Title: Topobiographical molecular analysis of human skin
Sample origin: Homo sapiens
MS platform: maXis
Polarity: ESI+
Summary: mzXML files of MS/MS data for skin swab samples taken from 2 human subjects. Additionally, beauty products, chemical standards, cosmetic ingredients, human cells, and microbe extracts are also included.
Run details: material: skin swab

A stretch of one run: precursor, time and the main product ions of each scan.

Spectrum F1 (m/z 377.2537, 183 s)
95.0837 ... 42; 97.0981 ... 39; 98.9238 ... 26; 100.9512 ... 26; 101.0931 ... 28; 105.0331 ... 31; 107.0850 ... 44; 125.0190 ... 26; 125.0959 ... 63; 131.0823 ... 28; 135.0753 ... 33; 135.1149 ... 47; 150.0580 ... 27; 153.0935 ... 29; 171.1015 ... 999; 172.1045 ... 179; 179.0674 ... 56; 183.0647 ... 27; 189.1123 ... 568; 190.1152 ... 35; 191.1215 ... 48; 194.1683 ... 27; 209.0497 ... 33; 212.1798 ... 79; 217.0859 ... 29; 225.0379 ... 28; 284.1508 ... 30; 285.1058 ... 39

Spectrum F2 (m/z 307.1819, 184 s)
111.0153 ... 513; 119.0819 ... 567; 121.0996 ... 621; 123.0812 ... 513; 135.0316 ... 567; 138.1010 ... 648; 141.0703 ... 540; 151.0558 ... 702; 165.0916 ... 567; 173.0174 ... 594; 177.0870 ... 621; 185.1273 ... 540; 193.1306 ... 648; 193.1554 ... 621; 206.0990 ... 729; 216.1055 ... 540; 225.0826 ... 594; 228.0995 ... 621; 231.0730 ... 648; 245.1638 ... 540; 247.0915 ... 486; 247.1290 ... 594; 249.1461 ... 702; 265.0919 ... 594; 289.1562 ... 729; 291.1672 ... 999; 291.2157 ... 513; 305.1328 ... 648

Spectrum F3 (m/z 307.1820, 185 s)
95.0507 ... 391; 107.0498 ... 348; 125.0923 ... 304; 133.0633 ... 333; 138.0659 ... 275; 145.0621 ... 348; 156.0871 ... 333; 163.1328 ... 275; 164.0687 ... 304; 165.0839 ... 290; 182.1070 ... 290; 183.0299 ... 304; 188.1097 ... 304; 205.1272 ... 333; 206.1160 ... 348; 208.1105 ... 304; 214.1049 ... 348; 214.9699 ... 348; 219.0941 ... 290; 223.1358 ... 333; 228.0664 ... 290; 241.0869 ... 318; 247.0829 ... 565; 253.1636 ... 333; 273.1746 ... 391; 279.0822 ... 318; 285.0663 ... 391; 305.1350 ... 999

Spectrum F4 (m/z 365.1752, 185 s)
107.0765 ... 525; 121.0405 ... 736; 123.0415 ... 525; 133.0817 ... 525; 134.0905 ... 762; 142.0947 ... 525; 143.0633 ... 657; 143.1157 ... 525; 147.0432 ... 578; 152.0152 ... 525; 192.1040 ... 525; 195.0860 ... 500; 205.0897 ... 578; 207.0677 ... 657; 217.0945 ... 552; 234.0932 ... 657; 238.0984 ... 578; 243.0993 ... 500; 244.1001 ... 525; 250.1545 ... 605; 251.1146 ... 552; 283.1727 ... 525; 300.1183 ... 578; 301.1077 ... 631; 303.1399 ... 578; 303.2056 ... 525; 327.1447 ... 605; 363.1817 ... 999

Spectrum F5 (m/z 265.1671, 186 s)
106.9449 ... 148; 107.0509 ... 219; 109.0666 ... 160; 111.0800 ... 148; 122.0357 ... 142; 135.0770 ... 154; 155.1082 ... 254; 167.1062 ... 225; 171.1291 ... 189; 173.0611 ... 154; 173.0971 ... 213; 176.0698 ... 160; 181.0862 ... 166; 185.0470 ... 154; 191.1016 ... 331; 193.1065 ... 166; 207.1395 ... 313; 209.1170 ... 999; 214.0730 ... 148; 220.9966 ... 148; 221.1592 ... 154; 228.0748 ... 177; 231.1414 ... 201; 233.1177 ... 148; 245.1109 ... 142; 247.1291 ... 142; 249.1488 ... 609; 263.1257 ... 580

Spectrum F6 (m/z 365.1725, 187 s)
105.0710 ... 333; 132.1681 ... 500; 138.0310 ... 416; 145.0633 ... 350; 145.0969 ... 350; 149.0562 ... 350; 159.1150 ... 400; 179.0346 ... 350; 181.0574 ... 366; 182.0669 ... 350; 189.1166 ... 433; 193.0809 ... 333; 197.0632 ... 366; 206.1276 ... 366; 207.1394 ... 416; 225.1483 ... 383; 237.0737 ... 366; 243.1058 ... 500; 245.1048 ... 366; 249.1400 ... 583; 268.1276 ... 366; 271.1149 ... 500; 327.2504 ... 383; 331.0876 ... 416; 331.1961 ... 383; 362.2550 ... 416; 363.1723 ... 999; 363.2047 ... 383

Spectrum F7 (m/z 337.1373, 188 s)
109.1004 ... 260; 117.0060 ... 230; 120.0793 ... 529; 126.0952 ... 280; 127.0369 ... 310; 133.0703 ... 230; 139.0535 ... 230; 150.0629 ... 280; 167.1110 ... 260; 171.0667 ... 260; 175.1188 ... 270; 191.1008 ... 240; 192.1010 ... 350; 204.0727 ... 280; 213.1113 ... 270; 214.1022 ... 290; 235.1868 ... 250; 251.1194 ... 350; 255.0942 ... 260; 261.1232 ... 250; 279.1621 ... 240; 280.0665 ... 240; 283.1537 ... 529; 301.1620 ... 339; 315.7380 ... 270; 325.1736 ... 260; 335.1417 ... 300; 335.1826 ... 999

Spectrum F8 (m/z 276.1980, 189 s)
94.0622 ... 21; 95.0606 ... 64; 106.0654 ... 21; 107.0497 ... 32; 138.1291 ... 49; 150.1267 ... 35; 183.1380 ... 26; 188.1448 ... 28; 215.1570 ... 24; 232.1808 ... 999; 233.1828 ... 177; 258.0856 ... 54; 267.0831 ... 44

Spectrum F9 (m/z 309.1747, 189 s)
95.0461 ... 44; 107.0822 ... 32; 109.0568 ... 37; 110.9524 ... 43; 121.0398 ... 52; 121.0974 ... 43; 128.0631 ... 37; 128.1171 ... 41; 141.0633 ... 33; 145.0442 ... 32; 151.1145 ... 32; 159.1200 ... 33; 161.1278 ... 33; 165.0661 ... 35; 168.1097 ... 35; 175.1451 ... 35; 205.1525 ... 33; 207.1051 ... 32; 215.0633 ... 33; 251.2408 ... 37; 257.1593 ... 43; 263.0822 ... 40; 268.0885 ... 33; 271.2582 ... 38; 291.1349 ... 999; 292.1394 ... 114; 293.1433 ... 89; 307.1516 ... 108

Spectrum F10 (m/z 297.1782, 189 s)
103.0524 ... 77; 105.0683 ... 244; 107.0492 ... 496; 115.0576 ... 71; 121.1018 ... 71; 129.0596 ... 80; 129.1010 ... 80; 133.0642 ... 999; 135.0790 ... 117; 147.0482 ... 74; 147.0806 ... 80; 149.1023 ... 74; 159.0899 ... 77; 167.1032 ... 71; 177.0876 ... 179; 183.0959 ... 71; 184.0792 ... 86; 189.1257 ... 71; 191.1034 ... 166; 197.1106 ... 71; 223.1003 ... 148; 237.0995 ... 71; 237.1501 ... 71; 246.2454 ... 77; 249.1117 ... 105; 257.2476 ... 163; 280.1629 ... 74; 295.1523 ... 157

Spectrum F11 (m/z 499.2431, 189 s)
107.0503 ... 155; 145.0490 ... 155; 181.0506 ... 527; 181.1077 ... 169; 183.0986 ... 176; 187.0124 ... 155; 194.0907 ... 176; 199.0443 ... 162; 226.9959 ... 155; 247.0582 ... 260; 259.0760 ... 176; 265.0719 ... 232; 313.1248 ... 190; 320.1591 ... 204; 329.1007 ... 197; 337.1023 ... 999; 338.1072 ... 211; 343.0988 ... 246; 357.1190 ... 162; 383.0761 ... 169; 386.2231 ... 162; 415.1860 ... 176; 415.6536 ... 239; 417.1208 ... 162; 496.1828 ... 331; 496.6908 ... 296; 496.7678 ... 169; 497.1700 ... 197

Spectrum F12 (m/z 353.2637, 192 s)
108.0582 ... 240; 109.0629 ... 192; 110.0723 ... 221; 123.0790 ... 192; 125.0590 ... 211; 143.0681 ... 192; 148.1423 ... 202; 149.0616 ... 221; 155.0901 ... 192; 165.0584 ... 221; 175.0844 ... 279; 193.0863 ... 279; 199.1227 ... 211; 206.1304 ... 221; 212.0877 ... 250; 229.0765 ... 250; 236.1512 ... 221; 251.0642 ... 211; 252.1839 ... 259; 292.1292 ... 202; 295.1411 ... 221; 300.0598 ... 211; 305.0886 ... 202; 316.1194 ... 231; 335.2263 ... 346; 338.0629 ... 211; 351.1788 ... 673; 351.2115 ... 999

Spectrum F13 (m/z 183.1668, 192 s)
95.0100 ... 66; 97.9728 ... 72; 98.9712 ... 82; 99.0424 ... 76; 108.0198 ... 195; 116.0293 ... 98; 123.0415 ... 186; 125.0600 ... 60; 125.9857 ... 113; 131.0276 ... 88; 138.0331 ... 79; 139.1136 ... 50; 141.0561 ... 63; 141.9614 ... 63; 145.0142 ... 66; 149.0610 ... 60; 150.0604 ... 69; 153.0567 ... 145; 154.0589 ... 69; 154.1185 ... 69; 156.1376 ... 999; 157.1413 ... 214; 163.0807 ... 82; 164.1324 ... 72; 165.0865 ... 63; 172.0693 ... 76; 181.0478 ... 542; 181.1374 ... 69

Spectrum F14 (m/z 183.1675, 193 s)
95.0120 ... 43; 110.0349 ... 48; 111.0823 ... 59; 113.9655 ... 41; 119.0863 ... 48; 121.0690 ... 52; 123.0438 ... 46; 124.0760 ... 46; 126.0572 ... 56; 138.0334 ... 43; 139.0327 ... 54; 139.1100 ... 46; 140.9665 ... 48; 148.0723 ... 54; 149.0975 ... 52; 153.0538 ... 145; 154.0629 ... 43; 155.1001 ... 43; 156.1385 ... 999; 157.1417 ... 134; 158.1417 ... 43; 163.0314 ... 82; 165.0880 ... 48; 171.0679 ... 69; 180.8403 ... 43; 181.0486 ... 407; 181.1158 ... 43; 181.1586 ... 52

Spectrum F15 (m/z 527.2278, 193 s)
110.0355 ... 38; 125.0591 ... 68; 140.0461 ... 48; 153.0540 ... 99; 154.0612 ... 51; 169.0486 ... 22; 181.0498 ... 999; 182.0529 ... 126; 183.0523 ... 22; 185.0811 ... 298; 186.0849 ... 40; 199.0596 ... 138; 200.0658 ... 26; 207.0708 ... 23; 241.0716 ... 29; 275.0901 ... 27; 283.0804 ... 25; 325.0919 ... 107; 343.1029 ... 239; 344.1059 ... 48

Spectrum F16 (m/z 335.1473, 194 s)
105.0339 ... 113; 106.0361 ... 54; 108.0913 ... 44; 145.0181 ... 76; 149.0601 ... 78; 150.0649 ... 60; 160.9892 ... 100; 168.9642 ... 42; 179.0041 ... 71; 181.1319 ... 51; 197.0150 ... 94; 207.0511 ... 89; 230.0697 ... 999; 230.1131 ... 44; 231.0761 ... 89; 232.0687 ... 78; 249.0410 ... 111; 250.0499 ... 58; 251.0582 ... 44; 258.1105 ... 49; 267.0521 ... 93; 285.0706 ... 45; 316.1268 ... 44; 317.1564 ... 65; 319.1874 ... 51; 320.1186 ... 49; 328.1636 ... 51; 333.2018 ... 54

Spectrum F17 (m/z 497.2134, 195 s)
107.0512 ... 51; 109.0276 ... 73; 123.0423 ... 35; 125.0596 ... 93; 151.0393 ... 999; 152.0429 ... 150; 153.0528 ... 113; 154.0606 ... 88; 169.0486 ... 262; 182.8860 ... 35; 184.0732 ... 59; 185.0807 ... 221; 186.0840 ... 46; 214.9991 ... 35; 251.1002 ... 51; 253.0677 ... 47; 257.1210 ... 46; 271.0764 ... 50; 275.0943 ... 105; 279.1406 ... 77; 293.1071 ... 40; 295.0805 ... 140; 297.1478 ... 65; 304.0927 ... 35; 313.0907 ... 263; 314.0932 ... 99; 337.1067 ... 143; 495.2576 ... 42

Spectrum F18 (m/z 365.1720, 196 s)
105.0311 ... 287; 105.0698 ... 402; 107.0828 ... 287; 117.0597 ... 253; 133.0680 ... 253; 165.0763 ... 253; 167.1135 ... 253; 181.0247 ... 264; 184.0738 ... 275; 184.8624 ... 275; 185.0814 ... 253; 185.1152 ... 367; 207.0993 ... 287; 211.1247 ... 253; 231.1245 ... 287; 273.1045 ... 287; 277.3147 ... 310; 282.0898 ... 298; 287.1483 ... 275; 291.1684 ... 413; 309.2060 ... 390; 328.2139 ... 287; 329.1728 ... 264; 332.6813 ... 287; 336.6972 ... 264; 349.1901 ... 322; 363.1778 ... 999; 363.2145 ... 563

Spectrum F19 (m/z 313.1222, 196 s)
99.0741 ... 74; 104.8600 ... 68; 105.0340 ... 198; 106.0360 ... 109; 119.0843 ... 71; 133.0634 ... 68; 133.1001 ... 115; 149.0602 ... 999; 150.0625 ... 165; 151.0387 ... 112; 155.1174 ... 74; 157.1173 ... 68; 169.0779 ... 68; 181.0435 ... 74; 191.1490 ... 92; 192.1069 ... 136; 210.1349 ... 71; 223.0617 ... 65; 227.0348 ... 74; 234.1968 ... 68; 241.1241 ... 86; 259.1944 ... 68; 261.1411 ... 83; 275.1951 ... 109; 279.2318 ... 68; 287.0944 ... 68; 311.1371 ... 106; 311.1691 ... 95

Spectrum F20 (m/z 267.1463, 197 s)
115.0421 ... 136; 123.0836 ... 149; 124.1159 ... 149; 143.0897 ... 155; 145.1036 ... 130; 146.1046 ... 155; 149.0990 ... 149; 155.0829 ... 136; 157.0686 ... 161; 165.0535 ... 155; 165.0888 ... 130; 166.0512 ... 143; 167.1082 ... 136; 173.1013 ... 136; 191.1077 ... 130; 203.0648 ... 155; 205.1270 ... 130; 211.0786 ... 143; 214.0325 ... 155; 223.0679 ... 167; 225.0053 ... 161; 229.0722 ... 205; 231.1459 ... 167; 233.1848 ... 236; 235.0376 ... 149; 249.1133 ... 143; 249.1462 ... 347; 265.1420 ... 999

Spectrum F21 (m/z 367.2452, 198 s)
107.9116 ... 56; 119.0734 ... 58; 121.0442 ... 54; 126.0975 ... 52; 137.1379 ... 52; 156.0724 ... 82; 165.0898 ... 56; 167.0379 ... 52; 167.0705 ... 125; 173.0830 ... 52; 179.1119 ... 52; 183.1149 ... 54; 207.1014 ... 65; 208.0707 ... 56; 243.0977 ... 80; 251.1237 ... 354; 252.1294 ... 80; 267.1747 ... 52; 270.0979 ... 67; 291.1611 ... 101; 293.1344 ... 104; 309.1661 ... 140; 310.1741 ... 78; 331.1964 ... 80; 341.1376 ... 97; 364.9700 ... 56; 365.1350 ... 999; 365.1964 ... 224

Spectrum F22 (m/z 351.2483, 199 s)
93.0474 ... 432; 98.9752 ... 716; 105.0332 ... 328; 110.1038 ... 328; 156.0674 ... 343; 160.9134 ... 328; 167.0662 ... 343; 171.1006 ... 328; 181.0837 ... 343; 186.0458 ... 462; 187.0631 ... 343; 192.8822 ... 373; 197.0828 ... 432; 203.0591 ... 418; 238.1141 ... 343; 253.1306 ... 328; 293.1057 ... 388; 295.0561 ... 358; 295.1995 ... 388; 299.1653 ... 343; 311.0005 ... 358; 317.2238 ... 358; 332.1414 ... 343; 333.2007 ... 537; 335.1797 ... 403; 335.2141 ... 388; 349.1599 ... 999; 349.1995 ... 984

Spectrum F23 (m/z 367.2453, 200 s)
105.0678 ... 64; 133.0245 ... 61; 133.1002 ... 127; 171.0980 ... 61; 179.0879 ... 61; 203.0789 ... 72; 207.0566 ... 61; 211.0988 ... 64; 231.0824 ... 64; 238.1387 ... 77; 243.0144 ... 75; 243.0988 ... 72; 249.0554 ... 64; 251.1254 ... 349; 252.1315 ... 160; 284.0035 ... 69; 291.1606 ... 127; 294.1380 ... 66; 309.1695 ... 158; 310.1666 ... 130; 311.1619 ... 66; 312.0779 ... 72; 318.6667 ... 64; 331.1255 ... 64; 349.2068 ... 80; 365.0686 ... 66; 365.1351 ... 999; 365.1917 ... 360

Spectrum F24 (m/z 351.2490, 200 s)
105.0291 ... 144; 116.9974 ... 162; 138.0988 ... 138; 148.9761 ... 144; 153.0590 ... 144; 163.1076 ... 132; 195.0670 ... 132; 197.1246 ... 162; 202.9995 ... 132; 215.0576 ... 156; 217.1973 ... 156; 235.0931 ... 541; 236.0940 ... 132; 238.0956 ... 162; 249.1212 ... 132; 249.1494 ... 138; 262.0674 ... 174; 269.1542 ... 150; 270.1501 ... 144; 293.1359 ... 235; 294.1415 ... 162; 306.9846 ... 205; 307.1135 ... 193; 320.1734 ... 156; 326.2753 ... 168; 333.2050 ... 241; 349.1622 ... 999; 349.1991 ... 409

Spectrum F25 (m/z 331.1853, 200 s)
103.0497 ... 64; 105.0324 ... 319; 122.0343 ... 111; 123.0426 ... 78; 129.0697 ... 64; 135.0779 ... 67; 137.0598 ... 114; 146.0661 ... 75; 149.0597 ... 999; 150.0634 ... 166; 151.0743 ... 100; 154.0964 ... 64; 157.0874 ... 72; 181.0671 ... 67; 182.0723 ... 111; 183.1013 ... 69; 185.1086 ... 67; 195.1087 ... 83; 207.1080 ... 69; 210.0687 ... 72; 213.1087 ... 358; 227.1053 ... 67; 255.1069 ... 72; 265.0080 ... 69; 277.1771 ... 147; 287.1242 ... 214; 295.2063 ... 100; 313.1448 ... 89

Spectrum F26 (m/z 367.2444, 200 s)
99.0425 ... 58; 107.0108 ... 64; 107.0849 ... 47; 119.0473 ... 53; 123.0813 ... 53; 124.9992 ... 58; 152.0816 ... 55; 218.0802 ... 49; 219.0973 ... 51; 221.0589 ... 58; 231.0832 ... 60; 242.0946 ... 58; 244.0693 ... 49; 249.0757 ... 53; 251.1280 ... 132; 267.0901 ... 51; 283.1027 ... 62; 288.0622 ... 51; 288.6835 ... 49; 291.1553 ... 117; 293.1327 ... 109; 302.1889 ... 53; 307.1916 ... 49; 309.1661 ... 68; 332.1976 ... 49; 352.2212 ... 53; 365.1346 ... 999; 365.1919 ... 226

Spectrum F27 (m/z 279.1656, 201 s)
103.0544 ... 171; 105.0678 ... 114; 106.0750 ... 179; 107.0507 ... 184; 115.0545 ... 277; 117.0705 ... 143; 128.0617 ... 151; 129.0695 ... 196; 141.0666 ... 102; 145.0633 ... 147; 149.0952 ... 106; 151.0766 ... 106; 165.0696 ... 139; 175.0793 ... 102; 178.0728 ... 139; 179.1472 ... 159; 189.0737 ... 147; 195.0809 ... 102; 199.0767 ... 192; 199.1594 ... 175; 211.0756 ... 999; 212.0766 ... 102; 222.1659 ... 114; 223.0713 ... 171; 225.0895 ... 820; 232.1685 ... 408; 235.0283 ... 106; 237.0912 ... 465

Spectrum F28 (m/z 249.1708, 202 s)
104.0634 ... 512; 105.0352 ... 999; 125.0947 ... 585; 126.1242 ... 487; 130.0373 ... 561; 145.1041 ... 487; 149.0999 ... 512; 151.0755 ... 658; 155.0333 ... 512; 160.0746 ... 658; 173.0458 ... 585; 175.1109 ... 512; 180.0684 ... 585; 189.1257 ... 512; 191.0584 ... 756; 191.1051 ... 561; 199.0752 ... 805; 201.0664 ... 536; 202.0798 ... 512; 208.0906 ... 561; 208.1251 ... 658; 209.0746 ... 634; 217.0391 ... 536; 231.0883 ... 561; 233.0056 ... 512; 233.0542 ... 512; 237.0444 ... 512; 240.1218 ... 512

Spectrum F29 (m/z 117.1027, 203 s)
89.0632 ... 458; 97.0667 ... 416; 98.9831 ... 437; 105.0026 ... 416; 115.0534 ... 999; 115.0911 ... 395

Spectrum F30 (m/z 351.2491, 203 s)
105.0698 ... 358; 107.0479 ... 328; 111.0111 ... 388; 125.0925 ... 328; 126.0907 ... 343; 143.1135 ... 418; 153.0960 ... 403; 155.0367 ... 418; 173.0455 ... 701; 194.0880 ... 358; 235.0948 ... 865; 235.1381 ... 343; 236.1117 ... 358; 271.1009 ... 403; 271.1258 ... 477; 281.1758 ... 328; 289.1313 ... 537; 290.1414 ... 403; 293.1317 ... 790; 295.2234 ... 373; 307.1412 ... 731; 334.2137 ... 492; 335.1231 ... 358; 335.1655 ... 373; 335.2177 ... 403; 347.1794 ... 388; 349.1584 ... 388; 349.2035 ... 999

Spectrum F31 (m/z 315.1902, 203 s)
93.0723 ... 75; 105.0338 ... 550; 109.0630 ... 72; 125.0980 ... 129; 141.0870 ... 72; 145.0586 ... 78; 149.0587 ... 999; 150.0641 ... 138; 151.0779 ... 93; 160.9891 ... 72; 171.1038 ... 78; 173.1380 ... 75; 186.1082 ... 87; 189.1176 ... 108; 190.1142 ... 75; 193.0755 ... 72; 197.1247 ... 81; 211.0778 ... 180; 219.0900 ... 96; 225.0918 ... 105; 228.1448 ... 75; 239.1338 ... 69; 247.0824 ... 69; 255.0943 ... 105; 279.1392 ... 233; 293.1534 ... 111; 297.1294 ... 78; 313.1669 ... 90

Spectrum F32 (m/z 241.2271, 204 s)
93.0704 ... 460; 107.0479 ... 439; 111.0467 ... 439; 112.9912 ... 479; 121.1063 ... 419; 123.1213 ... 479; 125.1214 ... 419; 127.0437 ... 419; 137.0680 ... 419; 147.1134 ... 419; 152.9017 ... 479; 156.1096 ... 419; 163.0741 ... 939; 170.0722 ... 460; 172.0591 ... 460; 181.0850 ... 419; 181.9946 ... 419; 191.1079 ... 439; 191.1381 ... 460; 193.1031 ... 559; 194.0049 ... 579; 200.0949 ... 439; 201.1157 ... 479; 205.1555 ... 419; 207.1360 ... 500; 220.0903 ... 439; 223.0589 ... 699; 239.1246 ... 999

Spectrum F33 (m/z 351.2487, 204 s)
96.0498 ... 301; 107.0479 ... 438; 109.0672 ... 287; 125.0591 ... 287; 127.0718 ... 356; 151.0950 ... 630; 165.0904 ... 315; 168.1073 ... 315; 209.0728 ... 287; 210.0802 ... 397; 217.1885 ... 287; 231.1277 ... 301; 233.0816 ... 342; 233.1574 ... 383; 234.0752 ... 370; 257.2488 ... 287; 262.0868 ... 329; 277.1212 ... 370; 279.1689 ... 287; 289.1258 ... 287; 291.0804 ... 301; 293.1227 ... 329; 295.1517 ... 342; 301.1081 ... 315; 333.2050 ... 493; 349.1682 ... 835; 349.1985 ... 999; 349.2610 ... 370

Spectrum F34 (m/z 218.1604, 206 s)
101.0603 ... 74; 111.0420 ... 177; 117.0039 ... 30; 129.0543 ... 145; 129.0754 ... 34; 130.0554 ... 32; 133.0543 ... 32; 135.0790 ... 27; 139.1101 ... 27; 147.0710 ... 35; 148.0699 ... 32; 153.0886 ... 31; 157.0202 ... 37; 160.0343 ... 27; 160.9941 ... 27; 165.1020 ... 30; 171.0330 ... 28; 177.0396 ... 35; 178.0649 ... 34; 183.1016 ... 89; 184.0793 ... 27; 184.1066 ... 34; 199.1342 ... 28; 200.1034 ... 31; 201.1119 ... 999; 202.0714 ... 30; 202.1157 ... 124; 203.1166 ... 32

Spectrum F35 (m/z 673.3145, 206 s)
137.0605 ... 70; 149.0598 ... 67; 151.0397 ... 328; 153.0483 ... 60; 153.0935 ... 50; 169.0466 ... 81; 181.0496 ... 999; 182.0537 ... 91; 199.0598 ... 125; 203.0392 ... 51; 209.0785 ... 69; 271.1065 ... 67; 288.0488 ... 50; 295.0867 ... 53; 313.0909 ... 324; 314.0928 ... 82; 326.0916 ... 70; 328.1493 ... 60; 331.1518 ... 187; 332.1518 ... 117; 343.1042 ... 532; 343.1536 ... 74; 344.1051 ... 58; 345.1582 ... 69; 398.8367 ... 50; 421.1535 ... 57; 434.5292 ... 51; 532.8171 ... 53

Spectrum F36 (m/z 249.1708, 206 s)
103.0578 ... 718; 119.0885 ... 656; 137.0610 ... 749; 147.0579 ... 687; 149.1268 ... 687; 151.1097 ... 687; 161.1354 ... 749; 169.0159 ... 656; 173.1065 ... 593; 177.0634 ... 625; 191.0694 ... 625; 203.0562 ... 656; 203.0789 ... 687; 205.0956 ... 593; 207.1195 ... 656; 209.0843 ... 843; 217.0508 ... 687; 218.1008 ... 906; 219.0738 ... 749; 227.0889 ... 656; 230.0649 ... 749; 230.1101 ... 718; 232.0688 ... 999; 247.1199 ... 625

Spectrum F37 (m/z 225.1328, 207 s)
95.0492 ... 73; 109.1014 ... 82; 115.0521 ... 76; 116.0509 ... 73; 126.0662 ... 73; 127.0761 ... 283; 133.1030 ... 96; 134.1054 ... 93; 135.1126 ... 164; 141.9574 ... 99; 146.0806 ... 79; 147.1166 ... 76; 149.0593 ... 96; 153.0899 ... 120; 160.9951 ... 85; 161.0968 ... 134; 162.0985 ... 79; 169.0650 ... 76; 169.1245 ... 76; 169.1452 ... 85; 174.0522 ... 73; 181.0436 ... 76; 189.1465 ... 76; 207.1423 ... 73; 208.0362 ... 73; 209.1552 ... 161; 223.0947 ... 999; 223.1361 ... 73

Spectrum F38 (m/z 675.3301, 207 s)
122.0392 ... 71; 125.0614 ... 106; 133.0688 ... 60; 137.0587 ... 222; 138.0614 ... 60; 151.0388 ... 999; 152.0414 ... 201; 163.0730 ... 124; 169.0483 ... 134; 175.0715 ... 71; 181.0496 ... 226; 195.0798 ... 65; 195.1073 ... 58; 221.1169 ... 65; 239.0815 ... 60; 277.0681 ... 103; 295.0783 ... 121; 295.1343 ... 63; 313.0910 ... 703; 314.0944 ... 121; 327.1609 ... 179; 331.1506 ... 81; 337.1082 ... 154; 345.1641 ... 68; 365.1388 ... 159; 365.1915 ... 56; 453.1914 ... 61; 469.3013 ... 68

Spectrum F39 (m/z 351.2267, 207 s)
119.0885 ... 260; 120.0856 ... 364; 127.0393 ... 291; 127.1087 ... 302; 128.0429 ... 239; 139.0405 ... 312; 149.0938 ... 239; 154.1225 ... 458; 155.1239 ... 239; 157.1000 ... 250; 166.0845 ... 250; 171.0641 ... 999; 181.1321 ... 645; 182.1368 ... 250; 201.1003 ... 333; 221.0800 ... 250; 225.1124 ... 447; 248.1212 ... 406; 251.1244 ... 375; 253.1003 ... 250; 279.1224 ... 281; 290.1110 ... 250; 311.1969 ... 312; 313.0798 ... 281; 330.1586 ... 239; 335.2246 ... 250; 349.1524 ... 573; 349.1992 ... 791

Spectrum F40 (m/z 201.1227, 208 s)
96.9365 ... 193; 101.0595 ... 412; 111.0438 ... 663; 113.0944 ... 134; 125.0569 ... 160; 129.0535 ... 999; 130.0577 ... 168; 136.1199 ... 176; 137.1323 ... 353; 139.1171 ... 176; 141.0285 ... 210; 153.0919 ... 126; 165.0888 ... 193; 168.1073 ... 185; 170.0670 ... 218; 179.0027 ... 168; 183.1035 ... 210; 183.1389 ... 218; 185.1172 ... 462; 187.0261 ... 193; 199.0528 ... 176

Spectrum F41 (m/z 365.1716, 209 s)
92.0584 ... 567; 101.0616 ... 545; 105.0352 ... 567; 107.0767 ... 613; 117.0576 ... 590; 119.0907 ... 613; 137.0959 ... 613; 139.1171 ... 772; 156.1121 ... 636; 160.9916 ... 636; 171.1032 ... 863; 194.1019 ... 590; 200.0696 ... 613; 203.0392 ... 545; 211.0930 ... 545; 229.0695 ... 999; 238.1172 ... 567; 243.0979 ... 772; 247.0794 ... 863; 267.1617 ... 908; 271.1675 ... 590; 278.1366 ... 704; 309.2358 ... 545; 345.1928 ... 840; 349.1878 ... 931; 356.6985 ... 636; 363.0844 ... 590; 363.1752 ... 658

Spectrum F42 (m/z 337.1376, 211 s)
91.0559 ... 142; 131.1119 ... 129; 146.0613 ... 122; 148.9883 ... 129; 149.0563 ... 122; 155.1050 ... 213; 167.0725 ... 187; 177.0686 ... 161; 183.0637 ... 148; 189.0656 ... 135; 208.0706 ... 161; 210.0600 ... 135; 211.1565 ... 135; 219.1062 ... 148; 221.0884 ... 155; 229.1610 ... 277; 238.1969 ... 142; 253.1355 ... 135; 273.1519 ... 155; 275.1701 ... 161; 290.0872 ... 142; 299.2007 ... 129; 301.1805 ... 142; 305.1688 ... 129; 319.0856 ... 129; 327.1199 ... 148; 335.1363 ... 200; 335.1814 ... 999

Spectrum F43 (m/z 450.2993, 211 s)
123.0483 ... 359; 137.0982 ... 421; 156.0003 ... 375; 163.0758 ... 375; 175.1162 ... 390; 215.1426 ... 437; 224.0697 ... 406; 233.0785 ... 421; 234.1026 ... 421; 235.1289 ... 531; 249.1456 ... 999; 251.1495 ... 390; 263.1275 ... 406; 277.1208 ... 375; 281.1190 ... 375; 281.1624 ... 390; 293.1465 ... 437; 306.1595 ... 453; 309.1273 ... 406; 330.1910 ... 390; 335.1376 ... 390; 351.1474 ... 406; 365.7071 ... 375; 374.6664 ... 390; 390.2468 ... 421; 395.2906 ... 375; 433.2555 ... 655; 434.2722 ... 500

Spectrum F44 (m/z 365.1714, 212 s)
93.0704 ... 396; 107.0452 ... 453; 111.0446 ... 453; 121.0253 ... 396; 125.0947 ... 396; 127.0504 ... 396; 149.0636 ... 415; 182.0643 ... 471; 195.0936 ... 754; 208.1090 ... 528; 209.1389 ... 528; 213.1110 ... 433; 223.1372 ... 433; 225.1096 ... 641; 234.1544 ... 453; 245.1672 ... 433; 250.1203 ... 453; 251.0740 ... 453; 273.3328 ... 415; 277.1328 ... 547; 307.0927 ... 773; 307.1488 ... 660; 309.2498 ... 490; 325.7190 ... 584; 347.2438 ... 415; 349.1941 ... 433; 363.1780 ... 999; 363.2104 ... 641

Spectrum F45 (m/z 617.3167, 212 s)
91.0531 ... 261; 107.0490 ... 489; 133.0509 ... 326; 141.0893 ... 380; 158.9947 ... 402; 247.1356 ... 347; 259.1530 ... 337; 283.1713 ... 565; 284.1697 ... 413; 291.0431 ... 326; 305.1723 ... 358; 314.8449 ... 315; 326.1354 ... 272; 337.1026 ... 478; 345.1854 ... 261; 385.9577 ... 304; 401.2188 ... 261; 402.1314 ... 272; 431.1537 ... 282; 466.2653 ... 326; 508.0749 ... 315; 511.7161 ... 293; 548.2195 ... 293; 577.3489 ... 282; 589.5863 ... 347; 614.2480 ... 673; 614.7470 ... 999; 615.2520 ... 554

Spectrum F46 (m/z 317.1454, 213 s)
98.9737 ... 75; 105.0327 ... 328; 107.0471 ... 97; 120.0888 ... 66; 127.0773 ... 70; 135.0826 ... 53; 135.1126 ... 63; 139.0397 ... 56; 149.0589 ... 999; 150.0640 ... 204; 173.0961 ... 56; 173.1301 ... 56; 176.0410 ... 63; 185.0361 ... 58; 189.0738 ... 63; 190.1252 ... 66; 194.0327 ... 63; 201.1285 ... 61; 219.0945 ... 56; 228.0277 ... 56; 243.0981 ... 75; 260.1013 ... 114; 273.0995 ... 66; 282.2070 ... 58; 297.1569 ... 63; 299.1138 ... 58; 315.1773 ... 87; 315.3355 ... 66

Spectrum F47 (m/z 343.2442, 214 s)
105.0332 ... 237; 105.0739 ... 96; 125.0992 ... 96; 137.0959 ... 112; 143.1278 ... 104; 155.0680 ... 100; 155.1027 ... 108; 156.0774 ... 158; 159.0725 ... 100; 163.0749 ... 999; 168.0970 ... 104; 181.0501 ... 133; 183.1018 ... 162; 185.1126 ... 142; 189.0711 ... 104; 192.0905 ... 108; 200.0922 ... 104; 209.1578 ... 100; 210.1033 ... 104; 223.1094 ... 104; 225.1097 ... 108; 229.0708 ... 104; 241.0965 ... 112; 272.1474 ... 108; 289.1838 ... 175; 291.1935 ... 162; 326.1534 ... 104; 327.1812 ... 108

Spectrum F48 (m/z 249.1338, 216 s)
95.0837 ... 655; 100.0722 ... 896; 125.0925 ... 793; 134.0631 ... 793; 139.0374 ... 964; 141.0940 ... 758; 154.0792 ... 861; 156.0724 ... 758; 157.0501 ... 861; 159.0775 ... 999; 160.9866 ... 689; 172.0878 ... 758; 185.0410 ... 723; 189.0246 ... 723; 189.1312 ... 723; 191.0007 ... 758; 201.0806 ... 758; 205.1565 ... 758; 211.0930 ... 655; 213.1665 ... 999; 214.0587 ... 896; 219.0886 ... 689; 228.1028 ... 723; 231.0189 ... 793; 233.0967 ... 793; 238.1080 ... 689; 247.0721 ... 586; 247.1256 ... 586

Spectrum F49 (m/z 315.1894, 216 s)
102.0610 ... 63; 105.0329 ... 269; 105.0702 ... 58; 106.0709 ... 55; 107.0488 ... 740; 122.0732 ... 73; 128.0834 ... 53; 133.0639 ... 381; 135.1242 ... 53; 144.0665 ... 53; 149.0585 ... 999; 150.0621 ... 176; 153.0984 ... 58; 173.1301 ... 53; 175.1215 ... 63; 177.0882 ... 88; 191.1052 ... 98; 192.1097 ... 113; 193.1170 ... 55; 200.0809 ... 58; 213.0736 ... 63; 228.0937 ... 60; 229.1400 ... 63; 245.0738 ... 98; 277.1337 ... 63; 279.2453 ... 55; 281.0491 ... 55; 299.1779 ... 58

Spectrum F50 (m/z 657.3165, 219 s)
107.0466 ... 67; 108.0500 ... 78; 123.0792 ... 73; 133.0671 ... 67; 135.0790 ... 77; 157.0610 ... 67; 163.0797 ... 93; 181.0497 ... 999; 182.0530 ... 157; 187.1120 ... 60; 194.1019 ... 60; 199.0586 ... 60; 221.1151 ... 60; 298.1503 ... 60; 315.1564 ... 63; 321.1530 ... 99; 325.0870 ... 73; 325.6974 ... 62; 339.1537 ... 75; 343.1003 ... 323; 344.0951 ... 116; 345.1024 ... 60; 363.1598 ... 62; 364.1764 ... 67; 550.4844 ... 62; 618.1037 ... 62; 655.3436 ... 62; 655.3956 ... 69

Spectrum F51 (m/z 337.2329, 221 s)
95.0838 ... 479; 117.0706 ... 419; 123.0770 ... 439; 126.1019 ... 439; 147.0820 ... 539; 149.0587 ... 479; 158.0884 ... 539; 161.0875 ... 439; 165.0867 ... 479; 167.1085 ... 459; 195.0310 ... 579; 199.1118 ... 479; 201.0862 ... 439; 201.1314 ... 459; 207.0595 ... 439; 208.1739 ... 459; 210.1005 ... 619; 229.0670 ... 559; 231.1157 ... 479; 234.1057 ... 459; 247.0899 ... 439; 250.0857 ... 439; 257.1659 ... 439; 285.1473 ... 439; 301.1254 ... 439; 319.1852 ... 439; 335.1304 ... 479; 335.1849 ... 999
